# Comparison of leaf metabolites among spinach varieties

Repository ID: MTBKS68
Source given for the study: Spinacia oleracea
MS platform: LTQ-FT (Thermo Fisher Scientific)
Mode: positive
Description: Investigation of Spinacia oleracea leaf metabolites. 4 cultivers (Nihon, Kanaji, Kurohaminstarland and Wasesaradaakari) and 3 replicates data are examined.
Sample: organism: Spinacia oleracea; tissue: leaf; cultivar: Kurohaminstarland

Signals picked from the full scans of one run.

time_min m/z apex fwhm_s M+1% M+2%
24.79 376.029 1.8e4 103 - -
24.85 601.232 1.3e4 10 - -
24.88 236.184 3.5e4 25 - -
24.88 633.515 1.4e4 32 - -
24.88 188.019 9.2e3 56 - -
24.88 470.356 8.9e3 17 - -
24.91 379.639 4.7e4 6 37 -
24.91 696.323 1.7e4 7 - -
24.91 695.291 1.2e4 10 - -
24.93 339.649 5.3e4 10 - -
24.93 339.652 2.0e4 10 - -
24.93 339.644 1.9e4 9 - -
24.93 339.642 1.6e4 7 - -
24.93 339.656 1.5e4 6 - -
24.93 224.185 1.1e4 17 - -
24.93 391.284 9.9e3 38 - -
24.95 266.232 4.2e4 49 - -
24.95 755.332 3.2e4 7 - -
24.95 610.210 1.1e4 72 - -
24.95 609.299 7.6e3 14 - -
24.95 610.268 6.4e3 19 - -
25.00 142.097 2.4e4 9 - -
25.03 541.281 1.5e4 60 - -
25.03 637.859 1.5e4 8 - -
25.03 143.118 6.2e3 20 - -
25.05 540.946 3.9e4 43 - -
25.05 1133.500 1.2e4 10 - -
25.05 811.382 7.3e3 35 - -
25.05 207.159 7.2e3 11 - -
25.08 695.181 2.9e4 7 - -
25.11 376.034 3.7e4 14 - -
25.11 1119.724 2.0e4 141 - -
25.11 638.260 9.5e3 11 - -
25.14 679.368 1.8e4 8 - -
25.14 612.207 1.4e4 95 - -
25.14 507.126 1.3e4 6 - -
25.14 239.212 6.8e3 7 - -
25.16 693.276 1.9e4 11 - -
25.16 469.353 1.8e4 34 - -
25.16 1115.385 1.4e4 9 - -
25.16 809.395 8.9e3 14 - -
25.16 609.257 8.8e3 11 - -
25.19 771.400 3.0e4 7 - -
25.23 236.184 3.9e4 31 - -
25.23 188.021 7.3e3 12 - -
25.26 377.041 4.5e4 26 - -
25.26 142.097 2.7e4 33 - -
25.26 349.578 2.3e4 19 - -
25.26 1078.972 1.8e4 17 - -
25.26 536.609 1.2e4 13 - -
25.29 1145.396 4.4e4 17 73 -
25.29 1090.266 4.2e4 13 57 -
25.29 538.143 4.2e4 9 - -
25.29 379.038 3.5e4 49 - -
25.29 537.094 3.4e4 11 - -
25.29 1111.185 2.7e4 13 - -
25.29 235.182 1.4e4 17 - -
25.29 536.634 1.3e4 10 - -
25.29 536.603 1.3e4 9 - -
25.32 179.043 4.6e4 10 - -
25.32 179.041 3.7e4 10 - -
25.32 536.622 3.3e4 10 - -
25.32 1092.212 1.7e4 10 - -
25.32 394.318 1.5e4 27 - -
25.34 537.149 3.2e4 17 - -
25.34 1073.298 1.8e4 9 - -
25.34 1073.129 6.9e3 17 - -
25.37 268.567 5.2e4 10 24 -
25.37 556.598 2.1e4 13 - -
25.45 1120.730 6.8e3 10 - -
25.48 809.395 1.8e4 14 - -
25.48 811.381 8.9e3 35 - -
25.51 1251.562 3.6e4 9 - -
25.51 1093.492 1.6e4 12 - -
25.51 347.076 9.3e3 30 - -
25.51 609.299 5.9e3 18 - -
25.51 380.022 5.9e3 18 - -
25.54 376.029 1.9e4 135 - -
25.54 638.060 1.7e4 19 - -
25.54 988.473 1.3e4 7 - -
25.57 1118.721 2.8e4 64 - -
25.60 810.378 1.4e4 62 - -
25.60 224.185 1.2e4 16 - -
25.60 638.460 9.7e3 23 - -
25.60 239.212 7.2e3 14 - -
25.63 679.368 2.6e4 9 - -
25.63 469.353 1.9e4 49 - -
25.63 638.260 1.6e4 16 - -
25.63 524.111 1.2e4 31 - -
25.68 637.859 2.7e4 14 - -
25.68 541.280 1.8e4 20 - -
25.71 236.184 3.2e4 33 - -
25.71 391.284 9.3e3 22 - -
25.75 611.287 2.0e4 58 - -
25.75 361.091 1.3e4 46 - -
25.75 470.356 1.0e4 36 - -
25.78 304.641 6.2e3 20 - -
25.81 540.946 4.5e4 60 - -
25.81 577.154 3.0e4 10 - -
25.84 142.097 2.7e4 16 - -
25.84 198.185 9.9e3 45 - -
25.84 810.433 9.8e3 42 - -
25.87 224.185 1.4e4 14 - -
25.87 188.019 8.8e3 33 - -
25.87 324.207 5.8e3 14 - -
25.92 1397.618 5.1e4 7 65 -
25.92 1414.645 3.4e4 9 - -
25.92 679.367 2.7e4 17 - -
25.92 627.113 1.3e4 32 - -
25.92 235.165 4.7e3 16 - -
25.95 503.336 1.9e4 11 - -
25.95 812.413 1.6e4 17 - -
26.02 377.041 3.8e4 19 20 -
26.05 1265.577 2.9e4 9 - -
26.05 609.264 1.0e4 9 - -
26.09 677.352 4.6e4 9 - -
26.09 763.281 3.7e4 11 - -
26.09 224.185 1.7e4 16 - -
26.09 810.935 5.7e3 26 - -
26.14 609.144 5.6e4 12 - -
26.14 142.097 2.2e4 17 - -
26.17 540.612 5.6e4 56 - -
26.17 379.038 3.2e4 77 - -
26.17 627.114 2.2e4 16 - -
26.17 541.280 1.2e4 18 - -
26.17 610.211 8.5e3 24 - -
26.28 1221.587 4.4e4 7 - -
26.28 1264.567 1.2e4 12 - -
26.28 405.208 8.6e3 18 - -
26.32 266.232 4.0e4 61 - -
26.32 809.395 1.9e4 27 - -
26.32 609.262 1.5e4 49 - -
26.37 652.266 3.3e4 12 - -
26.41 1119.520 5.3e4 12 59 -
26.41 1103.523 3.5e4 12 - -
26.41 664.791 2.3e4 10 65 -
26.41 339.107 2.1e4 7 - -
26.45 224.185 4.4e4 12 - -
26.45 672.779 4.1e4 12 66 -
26.45 661.357 1.8e4 29 - -
26.45 457.331 1.5e4 9 - -
26.45 679.382 7.6e3 15 - -
26.49 957.467 3.0e4 24 42 -
26.49 236.184 2.9e4 34 - -
26.49 378.031 1.7e4 12 - -
26.49 811.377 7.7e3 20 - -
26.53 142.097 3.1e4 52 - -
26.53 207.159 2.9e4 12 - -
26.53 795.415 1.7e4 10 - -
26.56 825.426 3.5e4 17 39 -
26.56 987.477 2.9e4 19 60 -
26.62 224.185 2.8e4 39 - -
26.62 731.130 2.4e4 24 - -
26.62 679.344 6.7e3 26 - -
26.65 540.612 4.6e4 50 - -
26.65 1028.927 2.9e4 24 72 -
26.65 1029.762 2.1e4 28 - -
26.65 731.965 1.4e4 41 - -
26.65 235.182 1.2e4 20 - -
26.69 731.632 4.5e4 44 - -
26.69 731.799 3.7e4 24 - -
26.69 377.041 3.5e4 21 - -
26.69 627.256 3.0e4 24 - -
26.69 1028.762 1.8e4 20 139 -
26.69 610.211 9.8e3 20 - -
26.72 627.114 5.0e4 20 - -
26.72 626.970 3.1e4 30 - -
26.72 236.184 3.1e4 12 - -
26.72 912.515 2.0e4 20 - -
26.72 198.185 1.1e4 29 - -
26.72 188.019 8.9e3 26 - -
26.72 380.023 6.6e3 26 - -
26.76 1089.509 4.9e4 12 - -
26.76 1029.262 2.9e4 30 - -
26.76 825.372 2.1e4 10 - -
26.76 649.394 1.5e4 33 - -
26.82 1004.470 5.2e4 16 69 -
26.82 533.711 3.2e4 10 - -
26.82 825.352 2.4e4 14 44 -
26.82 627.400 2.1e4 60 - -
26.82 912.372 1.8e4 22 - -
26.85 731.297 5.2e4 24 - -
26.85 266.232 4.1e4 31 - -
26.85 1029.428 3.4e4 16 - -
26.85 1029.595 2.5e4 50 - -
26.85 249.206 1.3e4 16 - -
26.85 469.353 9.5e3 22 - -
26.89 1103.525 3.2e4 8 - -
26.89 1018.448 2.8e4 8 - -
26.92 376.034 3.6e4 28 - -
26.96 266.232 3.6e4 8 - -
26.98 236.184 2.9e4 20 - -
26.98 1129.366 2.2e4 13 - -
26.98 173.699 2.0e4 8 - -
26.98 1495.705 1.6e4 309 - -
26.98 1070.958 1.4e4 15 - -
26.98 394.334 1.4e4 8 - -
27.03 520.591 1.3e4 11 - -
27.03 173.696 9.2e3 11 - -
27.03 143.118 7.9e3 13 - -
27.06 260.542 5.5e4 13 - -
27.06 260.548 5.2e4 13 - -
27.06 260.550 4.9e4 13 - -
27.06 260.544 4.5e4 13 - -
27.06 173.699 2.5e4 7 - -
27.06 361.091 1.6e4 9 - -
27.09 759.401 5.6e4 9 - -
27.09 377.041 4.7e4 33 - -
27.09 261.048 2.9e4 15 - -
27.09 1041.208 2.0e4 16 - -
27.09 521.066 1.8e4 13 - -
27.11 540.065 2.7e4 13 54 -
27.20 627.257 3.4e4 18 - -
27.20 518.724 3.1e4 8 - -
27.20 731.481 1.2e4 12 - -
27.25 266.232 4.7e4 16 - -
27.25 627.400 1.7e4 32 - -
27.25 1028.926 1.6e4 14 - -
27.25 912.372 1.2e4 18 - -
27.25 378.043 4.5e3 16 - -
27.32 1234.910 5.4e3 10 - -
27.35 657.774 3.6e4 11 53 -
27.39 1236.069 5.0e4 8 - -
27.47 647.378 5.1e4 7 - -
27.47 142.097 3.3e4 28 - -
27.50 236.183 3.0e4 11 - -
27.50 1029.765 7.8e3 11 - -
27.57 591.753 4.3e4 11 - -
27.57 971.483 4.0e4 8 - -
27.57 612.266 3.1e4 8 - -
27.57 661.358 2.5e4 27 - -
27.61 731.464 3.0e4 16 - -
27.61 541.281 1.2e4 14 - -
27.64 142.097 2.6e4 12 - -
27.64 612.208 1.2e4 67 - -
27.64 609.263 1.0e4 39 - -
27.73 839.370 2.5e4 20 41 -
27.77 1324.614 3.2e4 8 - -
27.77 714.270 2.5e4 13 - -
27.77 249.206 1.8e4 58 - -
27.77 758.568 1.1e4 15 - -
27.77 649.467 6.5e3 18 - -
27.80 266.232 4.9e4 39 - -
27.80 532.704 3.9e4 12 51 -
27.80 706.726 3.1e4 22 - -
27.80 985.373 1.4e4 8 - -
27.80 706.269 1.4e4 14 - -
27.80 411.689 1.3e4 10 - -
27.83 142.097 2.8e4 37 - -
27.83 823.356 2.8e4 11 48 -
27.83 224.185 1.8e4 68 - -
27.83 841.386 1.4e4 12 - -
27.83 1002.395 1.4e4 14 - -
27.83 188.019 8.7e3 36 - -
27.86 706.635 3.1e4 46 - -
27.86 811.446 3.0e4 12 - -
27.86 706.452 2.5e4 24 - -
27.86 777.198 2.1e4 14 - -
27.86 378.043 7.8e3 19 - -
27.91 142.098 2.5e4 15 - -
27.94 706.907 2.0e4 9 - -
27.94 714.170 1.9e4 8 - -
27.94 863.552 1.4e4 14 - -
27.94 207.159 1.1e4 28 - -
27.97 267.551 3.8e4 9 - -
27.97 267.556 2.4e4 14 - -
27.97 706.817 1.7e4 28 - -
27.97 394.312 1.2e4 9 - -
28.00 536.119 5.5e4 11 18 46
28.00 1069.149 4.3e4 11 43 -
28.00 706.544 3.5e4 12 - -
28.00 267.558 2.6e4 11 - -
28.00 267.550 2.1e4 11 - -
28.03 1143.381 1.8e4 20 - -
28.03 267.561 6.3e3 14 - -
28.06 777.097 2.4e4 35 - -
28.09 593.113 4.4e4 9 - -
28.09 359.076 2.0e4 29 - -
28.14 733.379 2.7e4 17 - -
28.14 791.385 1.8e4 13 - -
28.14 777.199 1.6e4 9 - -
28.14 706.361 1.6e4 39 - -
28.14 826.422 1.5e4 11 - -
28.14 1013.892 1.0e4 20 - -
28.14 455.352 9.3e3 13 - -
28.17 521.092 3.9e4 34 - -
28.17 525.714 3.1e4 20 56 -
28.17 988.423 2.0e4 15 40 63
28.17 647.666 1.8e4 17 - -
28.17 485.727 1.5e4 18 - -
28.17 971.950 1.5e4 9 - -
28.17 485.710 7.9e3 9 - -
28.17 394.326 7.4e3 15 - -
28.20 892.460 2.4e4 52 - -
28.20 1014.016 1.8e4 17 - -
28.20 864.427 1.1e4 18 - -
28.20 809.429 9.7e3 25 - -
28.24 1020.240 1.9e4 31 - -
28.24 1013.765 1.4e4 10 - -
28.24 971.495 1.1e4 33 - -
28.24 610.211 1.1e4 29 - -
28.24 609.300 8.1e3 26 - -
28.27 1019.811 1.9e4 29 - -
28.27 609.264 1.3e4 20 - -
28.31 649.610 2.9e4 9 - -
28.31 1020.382 1.7e4 23 - -
28.36 647.378 5.1e4 9 - -
28.36 892.712 3.3e4 25 - -
28.36 649.337 3.0e4 39 - -
28.36 793.855 2.2e4 27 - -
28.39 714.069 3.7e4 15 - -
28.39 1020.097 2.9e4 13 - -
28.39 892.837 2.7e4 27 - -
28.39 595.393 2.0e4 32 - -
28.39 595.643 1.9e4 18 - -
28.39 249.206 1.8e4 99 - -
28.39 469.353 1.6e4 23 - -
28.39 893.088 1.5e4 13 - -
28.42 892.587 3.2e4 19 - -
28.42 1019.955 2.3e4 27 - -
28.42 595.560 2.0e4 11 - -
28.42 1119.725 1.7e4 61 - -
28.45 714.169 5.1e4 18 75 -
28.45 377.041 5.0e4 64 - -
28.45 793.522 3.5e4 34 - -
28.45 649.610 3.4e4 23 - -
28.45 793.299 2.1e4 16 204 -
28.45 810.433 5.7e3 16 - -
28.49 793.411 3.2e4 22 103 -
28.49 142.097 2.6e4 18 - -
28.49 649.792 2.3e4 28 - -
28.49 892.962 2.2e4 22 - -
28.49 359.076 1.5e4 22 - -
28.52 1277.578 5.4e4 15 - -
28.52 503.336 3.9e4 17 - -
28.52 649.701 2.4e4 56 - -
28.52 999.478 2.1e4 13 - -
28.58 649.428 3.8e4 34 - -
28.58 649.246 1.5e4 25 - -
28.58 198.185 1.2e4 19 - -
28.62 1145.536 4.2e4 15 65 -
28.62 693.785 3.7e4 9 - -
28.62 679.368 3.7e4 17 - -
28.62 1013.495 2.3e4 9 - -
28.66 649.519 4.7e4 41 - -
28.66 142.097 2.8e4 46 - -
28.66 382.029 1.4e4 30 - -
28.66 189.017 7.7e3 30 - -
28.70 649.394 4.9e4 9 36 -
28.70 394.320 1.0e4 34 - -
28.70 811.448 8.7e3 18 - -
28.73 236.184 2.6e4 10 - -
28.77 633.399 4.3e4 10 - -
28.77 765.441 3.9e4 17 - -
28.77 569.759 2.8e4 7 93 -
28.82 1277.578 2.9e4 9 - -
28.82 595.309 1.7e4 32 - -
28.85 503.336 1.2e4 13 - -
28.85 394.314 9.7e3 18 - -
28.89 1175.545 5.1e4 8 63 -
28.89 1013.496 2.3e4 11 - -
28.95 378.043 9.7e3 58 - -
28.99 266.232 4.5e4 23 - -
28.99 986.408 1.5e4 11 - -
28.99 823.374 1.3e4 37 - -
28.99 793.745 1.3e4 23 - -
29.04 524.706 1.8e4 13 - -
29.04 188.019 7.5e3 15 - -
29.04 280.248 7.5e3 15 - -
29.07 236.184 3.6e4 19 - -
29.07 609.262 1.2e4 54 - -
29.11 469.353 2.3e4 24 - -
29.11 609.299 8.4e3 50 - -
29.18 649.394 4.9e4 11 - -
29.18 811.445 2.0e4 9 - -
29.18 198.185 7.5e3 14 - -
29.21 1020.240 1.4e4 13 - -
29.21 188.019 1.1e4 39 - -
29.26 380.023 7.6e3 13 - -
29.29 663.373 5.3e4 8 - -
29.29 953.436 3.5e4 10 43 -
29.29 970.463 2.6e4 8 - -
29.29 347.069 1.8e4 10 - -
29.31 142.097 2.6e4 30 - -
29.35 971.447 4.9e4 18 58 -
29.38 377.041 4.1e4 14 - -
29.38 525.714 1.4e4 11 - -
29.41 810.934 6.3e3 27 - -
29.44 1120.726 8.5e3 59 - -
29.44 189.017 7.4e3 13 - -
29.49 611.326 4.3e4 9 - -
29.49 236.184 3.0e4 9 - -
29.49 224.185 1.4e4 23 - -
29.53 988.414 5.9e3 32 - -
29.56 469.353 2.1e4 21 - -
29.56 551.351 8.6e3 22 - -
29.56 188.017 7.0e3 14 - -
29.59 612.758 1.2e4 7 - -
29.59 607.263 6.1e3 18 - -
29.62 1145.536 5.8e4 9 65 -
